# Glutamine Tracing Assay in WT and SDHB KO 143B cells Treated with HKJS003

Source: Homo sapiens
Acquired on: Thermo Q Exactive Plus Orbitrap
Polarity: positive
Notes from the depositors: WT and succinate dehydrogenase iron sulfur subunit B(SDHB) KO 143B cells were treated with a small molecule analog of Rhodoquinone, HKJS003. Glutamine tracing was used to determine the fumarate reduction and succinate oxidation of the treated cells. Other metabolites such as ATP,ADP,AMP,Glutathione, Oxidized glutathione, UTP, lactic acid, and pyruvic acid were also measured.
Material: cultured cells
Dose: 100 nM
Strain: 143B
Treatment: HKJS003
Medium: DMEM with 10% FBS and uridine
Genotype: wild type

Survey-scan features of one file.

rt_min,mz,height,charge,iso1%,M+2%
0.39,74.097,6.6e6,-,-,-
0.54,136.062,6.3e5,-,-,-
0.56,104.107,1.0e6,-,-,-
0.56,114.067,6.2e5,-,-,-
0.68,74.097,6.5e6,-,-,-
0.78,104.107,6.2e5,-,-,-
0.88,136.062,6.7e5,-,-,-
0.88,114.067,6.6e5,-,-,-
0.90,74.097,6.2e6,-,-,-
0.97,74.097,6.9e6,-,-,-
1.05,114.067,6.3e5,-,-,-
1.17,136.062,6.2e5,-,-,-
1.22,104.107,6.6e5,-,-,-
1.24,157.170,2.3e6,1,10,-
1.36,88.076,2.9e6,-,-,-
1.36,114.067,6.7e5,-,-,-
1.39,74.097,7.2e6,-,-,-
1.53,104.107,8.2e5,1,7,-
1.73,74.097,7.0e6,-,-,-
1.75,158.154,3.1e6,-,-,-
1.75,114.067,6.3e5,-,-,-
1.90,339.290,1.2e6,1,23,4
1.94,904.591,5.6e5,1,51,28
1.97,724.529,7.0e5,1,43,20
1.97,680.481,5.8e5,1,47,-
1.97,750.543,5.5e5,1,49,-
1.99,391.284,6.2e6,1,24,-
1.99,436.342,2.1e6,1,29,5
1.99,149.024,2.1e6,1,8,-
1.99,663.454,7.4e5,1,45,16
1.99,84.509,6.1e5,-,-,-
2.02,808.585,4.1e6,1,47,-
2.02,810.600,2.6e6,1,50,-
2.02,806.570,2.2e6,1,52,-
2.02,794.605,2.1e6,1,51,-
2.02,832.585,2.0e6,1,56,-
2.02,834.600,1.4e6,1,51,-
2.02,744.555,8.6e5,1,45,-
2.02,836.615,8.6e5,1,47,-
2.02,820.621,7.7e5,1,49,-
